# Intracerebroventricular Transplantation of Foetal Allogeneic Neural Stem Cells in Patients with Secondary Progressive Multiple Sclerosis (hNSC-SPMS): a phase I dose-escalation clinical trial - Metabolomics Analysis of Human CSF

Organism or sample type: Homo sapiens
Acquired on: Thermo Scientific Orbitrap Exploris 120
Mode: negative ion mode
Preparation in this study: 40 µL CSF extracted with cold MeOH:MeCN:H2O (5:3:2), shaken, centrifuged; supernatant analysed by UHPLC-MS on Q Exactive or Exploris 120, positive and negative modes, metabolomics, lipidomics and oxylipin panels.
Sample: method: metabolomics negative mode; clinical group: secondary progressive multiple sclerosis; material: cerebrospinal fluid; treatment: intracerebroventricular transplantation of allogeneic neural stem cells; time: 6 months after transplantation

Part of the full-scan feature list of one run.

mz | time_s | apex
264.9055 | 37 | 4.2e5
194.0273 | 37 | 3.6e5
145.0143 | 37 | 2.9e5
180.9024 | 37 | 2.6e5
293.0450 | 37 | 2.5e5
266.9019 | 37 | 2.5e5
599.1942 | 37 | 2.3e5
210.0286 | 37 | 2.1e5
140.9665 | 37 | 2.0e5
188.0564 | 37 | 2.0e5
285.9112 | 37 | 1.8e5
170.8837 | 37 | 1.3e5
448.7627 | 37 | 1.1e5
192.8488 | 37 | 1.0e5
224.8332 | 37 | 9.4e4
154.9063 | 37 | 8.9e4
405.0161 | 37 | 8.2e4
354.8761 | 37 | 7.0e4
209.0127 | 37 | 6.7e4
154.9188 | 37 | 4.5e5
283.9140 | 37 | 4.0e5
180.9004 | 37 | 2.7e5
204.0334 | 37 | 2.0e5
259.0224 | 37 | 1.9e5
179.9030 | 37 | 1.3e5
482.6624 | 37 | 1.2e5
303.9432 | 37 | 9.6e4
72.9931 | 37 | 9.2e4
205.0353 | 37 | 4.9e5
208.9858 | 37 | 3.7e5
189.0041 | 37 | 2.8e5
128.0354 | 37 | 1.9e5
292.7122 | 37 | 1.5e5
156.9158 | 37 | 1.5e5
294.7090 | 37 | 1.3e5
174.0171 | 37 | 1.2e5
450.7583 | 37 | 1.2e5
272.9924 | 37 | 7.5e4
202.0722 | 37 | 5.1e5
174.0125 | 37 | 5.0e5
